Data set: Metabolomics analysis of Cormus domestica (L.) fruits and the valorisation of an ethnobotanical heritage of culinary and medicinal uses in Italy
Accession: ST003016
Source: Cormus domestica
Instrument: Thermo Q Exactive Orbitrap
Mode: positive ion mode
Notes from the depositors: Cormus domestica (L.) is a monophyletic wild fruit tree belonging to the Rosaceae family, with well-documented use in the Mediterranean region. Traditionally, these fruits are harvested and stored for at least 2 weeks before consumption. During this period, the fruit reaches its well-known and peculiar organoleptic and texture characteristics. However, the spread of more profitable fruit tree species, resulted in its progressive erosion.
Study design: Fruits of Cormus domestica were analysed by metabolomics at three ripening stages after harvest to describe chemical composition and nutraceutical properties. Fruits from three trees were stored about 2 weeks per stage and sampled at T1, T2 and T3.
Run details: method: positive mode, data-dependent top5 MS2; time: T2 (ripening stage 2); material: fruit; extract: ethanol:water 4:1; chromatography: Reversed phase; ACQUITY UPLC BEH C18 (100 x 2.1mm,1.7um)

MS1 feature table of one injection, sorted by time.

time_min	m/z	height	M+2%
1.30	202.1072	1.9e6	-
1.30	320.1337	1.1e6	-
1.32	253.1280	2.1e6	-
1.32	270.1546	1.7e6	-
1.32	298.1860	1.5e6	-
1.32	291.0840	1.4e6	-
1.33	188.1280	2.1e6	-
1.34	139.0388	2.1e6	-
1.36	269.1060	7.8e5	-
1.36	245.1359	7.4e5	-
1.37	85.0647	4.6e6	-
1.37	197.1283	9.2e5	-
1.37	151.0964	8.5e5	-
1.40	173.0781	2.3e6	-
1.40	148.0966	1.3e6	-
1.40	190.1436	1.0e6	-
1.41	233.0655	7.1e6	-
1.41	196.1543	7.9e5	-
1.42	251.0760	1.8e6	-
1.42	289.0320	1.5e6	-
1.42	263.0761	1.4e6	-
1.42	303.0686	1.1e6	-
1.42	169.0496	8.9e5	-
1.42	365.1054	8.7e5	-
1.42	289.0231	6.1e5	-
1.44	181.0946	6.5e5	-
1.44	235.0467	6.1e5	-
1.45	159.1127	7.5e5	-
1.46	325.0893	3.9e6	-
1.46	215.0884	6.2e5	-
1.49	265.0230	1.9e6	-
1.49	120.9807	1.9e6	-
1.49	119.0702	9.8e5	-
1.49	279.9876	9.4e5	-
1.49	190.0498	6.9e5	-
1.50	280.9955	1.6e6	-
1.53	287.1101	1.3e6	-
1.53	303.1050	1.1e6	-
1.53	197.0418	9.9e5	-
1.53	282.9958	7.0e5	-
1.54	139.0389	2.7e6	-
1.54	206.0446	2.0e6	-
1.54	257.0993	1.0e6	-
1.54	153.0546	8.8e5	-
1.56	323.0736	1.4e6	-
1.56	127.0737	6.0e5	-
1.58	211.0573	6.4e5	-
1.60	159.0130	3.8e6	-
1.60	105.0909	6.1e5	-
1.62	87.0804	3.3e6	-
1.62	120.9807	1.6e6	-
1.65	172.9923	1.3e6	-
1.66	201.1095	2.6e6	-
1.66	113.9636	1.6e6	-
1.66	121.0075	1.0e6	-
1.69	219.0264	6.1e6	-
1.69	365.1053	1.5e6	-
1.69	288.9895	8.3e5	-
1.69	249.0454	7.8e5	-
1.72	232.1178	8.2e5	-
1.72	239.0888	7.8e5	-
1.73	200.0440	1.2e6	-
1.74	262.1648	8.7e5	-
1.76	120.9807	1.6e6	-
1.76	148.9757	9.1e5	-
1.78	244.2019	1.6e6	-
1.78	171.0987	1.1e6	-
1.80	245.0994	2.4e6	-
1.80	245.1359	2.3e6	-
1.80	120.9807	1.5e6	-
1.81	149.9609	3.0e6	-
1.81	399.1260	1.5e6	-
1.81	144.9974	1.5e6	-
1.81	118.9425	9.1e5	-
1.81	116.9718	9.0e5	-
1.81	271.2630	6.7e5	-
1.81	187.1328	6.5e5	-
1.82	317.1207	3.2e6	-
1.84	141.0545	1.5e6	-
1.84	171.0653	9.0e5	-
1.85	130.9651	8.9e5	-
1.86	120.9807	1.7e6	-
1.88	125.0596	2.4e6	-
1.88	143.0702	1.1e6	-
1.88	139.0753	9.8e5	-
1.88	215.0885	7.8e5	-
1.89	183.0627	6.8e6	-
1.89	161.0807	7.3e5	-
1.89	103.0541	6.4e5	-
1.92	136.1120	2.6e6	-
1.95	199.0574	1.4e6	-
1.95	319.1363	8.4e5	-
1.98	289.1257	1.8e6	-
2.00	329.1206	2.0e6	-
2.00	197.0779	7.3e5	-
2.00	365.1054	6.9e5	-
2.01	138.0913	6.6e6	-
2.01	127.0752	7.3e5	-
2.03	225.0731	1.4e6	-
2.03	220.1178	8.1e5	-
2.03	145.0858	6.6e5	-
2.04	187.0079	9.8e5	-
2.05	120.9807	1.6e6	-
2.05	177.9558	8.7e5	-
2.11	119.0702	8.1e5	-
2.12	171.0287	6.7e5	-
2.13	185.0782	4.7e6	-
2.15	136.9531	8.0e5	-
2.16	127.0752	1.1e6	-
2.16	155.0338	1.1e6	-
2.17	105.0032	8.0e5	-
2.19	287.1101	6.9e5	-
2.20	383.1159	1.7e6	-
2.20	206.0714	7.9e5	-
2.21	141.9585	4.0e6	-
2.21	172.9767	2.4e6	-
2.21	182.0289	8.8e5	-
2.23	159.9690	1.8e6	-
2.23	111.0232	1.5e6	-
2.25	150.9687	2.7e6	-
2.25	127.0751	1.0e6	-
2.25	241.1044	6.6e5	-
2.29	167.9714	8.4e5	-
2.29	191.9718	7.0e5	-
2.31	102.9702	3.6e6	-
2.31	120.9807	1.8e6	-
2.31	167.9633	7.9e5	-
2.31	122.9738	7.6e5	-
2.31	245.0994	7.5e5	-
2.31	315.1050	7.4e5	-
2.31	153.0546	6.3e5	-
2.32	127.0752	1.3e6	-
2.32	139.0181	7.7e5	-
2.32	167.0674	6.4e5	-
2.34	311.0737	6.3e6	-
2.34	289.0918	1.8e6	-
2.35	104.9633	2.3e6	-
2.35	148.9757	9.0e5	-
2.36	161.9695	1.3e6	-
2.36	183.0624	7.4e5	-
2.38	185.0781	1.5e6	-
2.40	102.9702	3.5e6	-
2.42	155.0677	1.3e6	-
2.42	121.9661	1.1e6	-
2.42	197.0780	7.2e5	-
2.47	355.0793	9.1e5	-
2.48	339.1050	6.3e6	-
2.48	137.0596	5.2e6	-
2.48	334.1495	1.1e6	-
2.52	323.0737	2.2e6	-
2.52	261.9770	6.0e5	-
2.54	102.9702	3.0e6	-
2.54	183.0987	1.5e6	-
2.56	355.0998	6.5e6	-
2.56	171.0652	2.3e6	-
2.56	371.0738	7.0e5	-
2.58	146.0599	2.0e6	-
2.58	392.0950	6.4e5	-
2.59	102.9702	3.1e6	-
2.62	222.1487	1.7e6	-
2.62	178.1225	1.5e6	-
2.63	116.9858	5.7e6	-
2.63	140.0681	2.6e6	-
2.63	181.9870	1.6e6	-
2.63	139.0752	9.4e5	-
2.63	127.0752	8.5e5	-
2.63	155.0702	7.3e5	-
2.63	347.1311	6.0e5	-
2.65	160.9598	1.1e6	-
2.67	353.0842	6.1e6	-
2.67	242.0997	4.7e6	-
2.67	169.0495	3.8e6	-
2.67	348.1287	2.3e6	-
2.71	116.9858	5.7e6	-
2.73	359.1310	1.9e6	-
2.73	139.0752	1.5e6	-
2.73	222.1123	1.0e6	-
2.73	354.1757	8.5e5	-
2.73	151.0366	6.4e5	-
2.74	329.1205	1.2e6	-
2.74	135.0438	6.8e5	-
2.74	144.9821	6.5e5	-
2.74	182.0785	6.2e5	-
2.77	323.1100	3.5e6	-
2.77	339.0840	8.1e5	-
2.78	116.9858	6.1e6	-
2.78	273.0943	2.8e6	-
2.78	161.9812	6.2e5	-
2.79	185.0782	4.7e6	-
2.79	211.0938	2.0e6	-
2.79	231.0837	1.6e6	-
2.81	240.1803	1.3e6	-
2.81	163.0963	7.3e5	-
2.81	287.0599	6.3e5	-
2.82	206.1386	1.4e6	-
2.82	152.0472	1.3e6	-
2.82	111.0803	1.2e6	-
2.82	344.0976	9.5e5	-
2.82	234.1698	9.5e5	-
2.82	557.1479	7.7e5	-
2.83	217.1044	4.3e6	-
2.83	195.1226	2.3e6	-
2.83	243.1201	2.0e6	-
2.83	145.0280	9.5e5	-
2.83	266.1961	6.8e5	-
2.85	372.1287	4.9e6	-
2.85	398.1444	4.7e6	-
2.85	179.0337	3.4e6	-
2.85	193.0705	3.1e6	-
2.85	194.1174	2.7e6	-
2.85	455.0267	1.9e6	-
2.85	157.0495	1.2e6	-
2.85	463.0211	1.1e6	-
2.85	391.0422	1.0e6	-
2.85	138.0912	9.5e5	-
2.85	171.1016	9.1e5	-
2.85	423.0767	7.3e5	-
2.86	136.1120	2.2e6	-
2.86	431.0448	9.0e5	-
2.87	318.1547	3.0e6	-
2.87	345.1302	9.1e5	-
2.87	346.1856	6.6e5	-
2.90	183.0988	4.7e6	-
2.90	143.1066	2.8e6	-
2.90	161.1170	1.9e6	-
2.90	454.0190	1.9e6	-
2.90	206.1750	1.5e6	-
2.90	355.1257	1.4e6	-
2.90	439.0547	1.2e6	-
2.90	125.0960	1.1e6	-
2.90	145.0281	1.0e6	-
2.90	107.0854	9.0e5	-
2.90	355.1322	6.2e5	-
2.90	232.1540	6.2e5	-
2.91	226.5466	1.2e6	-
2.91	207.1590	8.1e5	-
2.91	171.1376	7.1e5	-
2.93	393.0579	4.5e6	-
2.93	371.0972	4.5e6	-
2.93	729.1637	2.3e6	-
2.93	117.0334	1.8e6	-
2.93	728.1709	1.5e6	-
2.93	107.0490	1.5e6	-
2.93	89.0382	1.3e6	-
2.93	347.1316	1.0e6	-
2.93	362.1810	9.5e5	-
2.93	88.7743	6.6e5	-
2.94	238.1072	3.1e6	-
2.94	374.0756	2.6e6	-
2.94	216.1229	2.5e6	-
2.94	551.1231	1.9e6	-
2.94	168.0654	1.9e6	-
2.94	385.1126	1.7e6	-
2.94	726.2238	1.5e6	-
2.94	373.1131	1.3e6	-
2.94	325.0919	1.1e6	-
2.94	326.1806	1.0e6	-
2.94	298.1499	9.9e5	-
2.94	151.0388	9.7e5	-
2.94	360.1647	9.6e5	-
2.94	384.1144	8.6e5	-
2.94	177.0544	8.1e5	-
2.94	559.1092	8.0e5	-
2.94	465.0176	6.8e5	-
2.96	303.1050	3.6e6	-
2.96	167.0693	6.9e5	-
2.97	334.1495	5.8e6	-
2.97	498.1577	1.4e6	-
2.97	211.0573	1.4e6	-
2.97	171.0621	1.1e6	-
2.97	499.1436	8.8e5	-
2.97	268.1754	7.2e5	-
2.97	149.0597	6.7e5	-
2.97	271.1150	6.2e5	-
2.98	137.0596	2.3e6	-
2.98	219.0264	1.5e6	-
2.98	353.0636	8.6e5	-
2.98	421.1675	6.7e5	-
3.00	337.0897	4.7e6	-
3.00	157.0833	3.6e6	-
3.01	116.9858	7.1e6	-
3.01	332.1338	3.7e6	-
3.02	280.1631	1.1e6	-
3.02	214.0708	9.9e5	-
3.02	258.1811	8.8e5	-
3.04	134.9963	3.3e6	-
3.04	180.1017	1.2e6	-
3.04	539.1369	8.7e5	-
3.04	169.0857	8.2e5	-
3.05	131.0702	1.2e6	-
3.06	222.1487	2.1e6	-
3.08	183.0987	5.3e6	-
3.08	301.1257	2.5e6	-
3.09	115.0389	4.4e6	-
3.09	134.9964	4.0e6	-
3.09	143.1066	1.7e6	-
3.09	280.9955	1.2e6	-
3.09	209.0893	9.7e5	-
3.09	345.1519	8.8e5	-
3.10	143.0338	3.0e6	-
3.10	224.1280	1.4e6	-
3.10	204.1594	7.8e5	-
3.12	141.0909	6.2e6	-
3.12	369.1155	2.9e6	-
3.12	227.1251	2.2e6	-
3.12	167.0703	1.6e6	-
3.12	187.1328	1.1e6	-
3.13	223.0939	4.5e6	-
3.13	246.1699	3.5e6	-
3.13	123.0803	2.1e6	-
3.13	272.1968	1.2e6	-
3.13	294.1788	6.0e5	-
3.14	325.0918	5.9e6	-
3.14	365.0842	3.6e6	-
3.14	253.1521	3.0e6	-
3.14	185.0782	2.8e6	-
3.14	169.0495	2.5e6	-
3.14	231.1702	1.8e6	-
3.14	183.1019	1.7e6	-
3.14	367.1499	7.1e5	-
3.14	151.0389	6.3e5	-
3.16	125.0597	2.6e6	-
3.17	204.1230	5.1e6	-
3.17	232.1542	4.2e6	-
3.17	109.0648	3.0e6	-
3.17	187.0967	1.7e6	-
3.17	127.0752	1.3e6	-
3.17	97.0647	1.1e6	-
3.17	225.0522	9.5e5	-
3.17	227.0789	8.6e5	-
3.17	146.0599	8.5e5	-
3.18	179.0675	2.9e6	-
3.18	226.1912	1.5e6	-
3.18	359.1312	1.2e6	-
3.18	168.0655	1.1e6	-
3.18	204.0866	9.7e5	-
3.18	202.1437	8.1e5	-
3.18	157.0860	7.6e5	-
3.18	158.0811	7.1e5	-
3.20	149.0025	2.0e6	-
3.20	303.1414	8.0e5	-
3.21	145.1222	4.4e6	-
3.21	102.0913	4.1e6	-
3.22	163.1327	2.5e6	-
3.22	119.0189	1.9e6	-
3.22	81.0698	7.7e5	-
3.22	289.1257	6.0e5	-
3.24	117.0909	2.1e6	-
3.24	139.0729	2.0e6	-
3.24	255.1201	6.1e5	-
3.25	102.9702	2.3e6	-
3.25	229.1409	1.7e6	-
3.25	309.0944	1.5e6	-
3.25	241.1044	1.4e6	-
3.26	383.0948	2.7e6	-
3.26	165.0546	1.3e6	-
3.26	199.0605	8.8e5	-
3.26	147.0439	8.4e5	-
3.26	511.1422	7.2e5	-
3.26	378.1394	7.0e5	-
3.28	157.0834	4.1e6	-
3.28	141.0885	1.7e6	-
3.28	130.9651	7.5e5	-
3.29	101.0960	3.9e6	-
3.29	135.1014	1.3e6	-
3.30	119.1066	2.2e6	-
3.30	259.1151	9.1e5	-
3.30	269.0995	6.9e5	-
3.32	140.0681	3.0e6	-
3.32	115.0753	2.6e6	-
3.32	149.0596	1.7e6	-
3.32	271.1515	1.5e6	-
3.32	335.1100	1.3e6	-
3.32	123.0431	7.8e5	-
3.32	375.1260	7.7e5	-
3.32	351.1049	7.0e5	-
3.33	133.0647	4.0e6	-
3.33	157.0859	2.4e6	-
3.33	220.1542	1.5e6	-
3.33	178.1337	1.4e6	-
3.33	97.0647	1.1e6	-
3.33	357.1155	9.2e5	-
3.33	213.0522	8.3e5	-
3.34	115.0389	4.3e6	-
3.34	236.1643	3.2e6	-
3.34	413.1417	1.4e6	-
3.34	387.1624	7.6e5	-
3.36	471.1472	1.3e6	-
3.36	195.0655	1.0e6	-
3.37	321.0580	6.3e5	-
3.38	347.2403	2.6e6	-
3.38	247.0853	1.8e6	-
3.38	208.1906	1.6e6	-
3.38	263.0578	1.1e6	-
3.38	229.1053	1.0e6	-
3.38	271.0516	8.5e5	-
3.38	262.0498	7.9e5	-
3.38	71.0490	7.4e5	-
3.40	301.1258	6.6e6	-
3.40	102.9702	2.2e6	-
